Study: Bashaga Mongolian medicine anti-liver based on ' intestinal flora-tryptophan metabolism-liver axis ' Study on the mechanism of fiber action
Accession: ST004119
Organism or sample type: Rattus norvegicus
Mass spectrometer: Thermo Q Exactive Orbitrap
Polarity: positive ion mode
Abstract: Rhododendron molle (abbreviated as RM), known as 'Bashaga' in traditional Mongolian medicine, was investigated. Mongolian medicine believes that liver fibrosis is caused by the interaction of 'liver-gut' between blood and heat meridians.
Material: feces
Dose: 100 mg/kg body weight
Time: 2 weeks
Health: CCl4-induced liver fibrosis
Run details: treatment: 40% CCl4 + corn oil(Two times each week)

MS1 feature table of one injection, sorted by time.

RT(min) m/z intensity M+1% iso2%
1.18 332.964 3.1e5 - -
1.18 362.881 2.7e5 - -
1.18 302.895 2.5e5 - -
1.18 133.035 2.5e5 - -
1.18 153.949 2.3e5 - -
1.18 114.040 1.9e5 - -
1.22 128.023 1.2e6 - -
1.22 114.988 1.1e6 - -
1.22 149.029 1.0e6 - -
1.22 244.947 9.7e5 - -
1.22 110.013 8.9e5 - -
1.22 249.926 5.3e5 - -
1.22 251.951 5.3e5 - -
1.22 253.943 4.5e5 - -
1.22 133.017 4.4e5 - -
1.22 120.981 4.0e5 - -
1.22 124.044 3.7e5 - -
1.22 265.007 3.5e5 - -
1.22 228.614 3.2e5 - -
1.22 264.011 3.1e5 - -
1.22 138.103 2.9e5 - -
1.22 151.027 2.7e5 - -
1.22 271.954 2.2e5 - -
1.22 167.963 2.0e5 - -
1.22 240.979 1.9e5 - -
1.26 116.071 1.9e6 - -
1.26 133.097 1.5e6 - -
1.26 126.103 1.3e6 - -
1.26 129.139 8.7e5 - -
1.26 131.129 7.6e5 - -
1.26 129.102 6.0e5 - -
1.26 215.150 3.7e5 - -
1.26 112.112 3.2e5 - -
1.26 109.076 2.8e5 - -
1.29 215.088 1.5e6 - -
1.29 317.115 6.1e5 - -
1.29 301.073 6.0e5 - -
1.29 247.038 4.9e5 - -
1.29 161.129 3.1e5 - -
1.29 174.160 2.7e5 - -
1.29 175.144 2.4e5 - -
1.33 189.160 1.7e6 - -
1.33 239.150 1.5e6 - -
1.33 139.915 1.2e6 - -
1.36 156.077 2.2e6 6 -
1.36 182.093 1.5e6 - -
1.36 241.166 1.2e6 - -
1.36 309.165 8.2e5 - -
1.36 162.076 5.5e5 - -
1.36 170.093 4.2e5 - -
1.36 110.072 4.1e5 - -
1.36 203.139 3.1e5 - -
1.36 167.118 2.8e5 - -
1.40 187.144 1.7e6 - -
1.40 175.119 1.0e6 - -
1.40 269.161 5.3e5 - -
1.40 259.069 4.1e5 - -
1.40 280.129 3.9e5 - -
1.40 288.119 2.8e5 - -
1.40 106.087 2.3e5 - -
1.40 123.594 2.3e5 - -
1.40 319.150 1.9e5 - -
1.40 191.139 1.9e5 - -
1.40 229.155 1.9e5 - -
1.44 273.144 1.8e6 15 -
1.44 134.045 1.2e6 - -
1.44 106.050 9.5e5 - -
1.44 392.166 7.8e5 - -
1.44 126.022 3.3e5 - -
1.44 175.964 1.8e5 - -
1.47 262.049 1.6e6 - -
1.47 205.155 1.5e6 - -
1.47 219.027 1.5e6 - -
1.47 189.135 1.4e6 - -
1.47 291.155 1.1e6 - -
1.47 105.111 9.8e5 - -
1.47 193.118 9.2e5 - -
1.47 305.124 8.1e5 - -
1.47 189.980 5.9e5 - -
1.47 136.097 5.2e5 - -
1.47 210.043 5.1e5 - -
1.47 249.127 4.9e5 - -
1.47 210.124 3.6e5 - -
1.47 166.108 3.3e5 - -
1.47 269.124 3.3e5 - -
1.47 383.123 3.0e5 - -
1.47 167.074 2.8e5 - -
1.47 219.134 2.7e5 - -
1.47 116.035 2.6e5 - -
1.47 261.144 2.5e5 - -
1.47 218.150 2.5e5 - -
1.47 272.197 2.3e5 - -
1.47 293.171 2.2e5 - -
1.47 210.087 2.2e5 - -
1.47 150.113 2.2e5 - -
1.47 296.134 2.2e5 - -
1.47 276.155 2.1e5 - -
1.47 266.106 1.9e5 - -
1.47 194.139 1.8e5 - -
1.47 244.129 1.8e5 - -
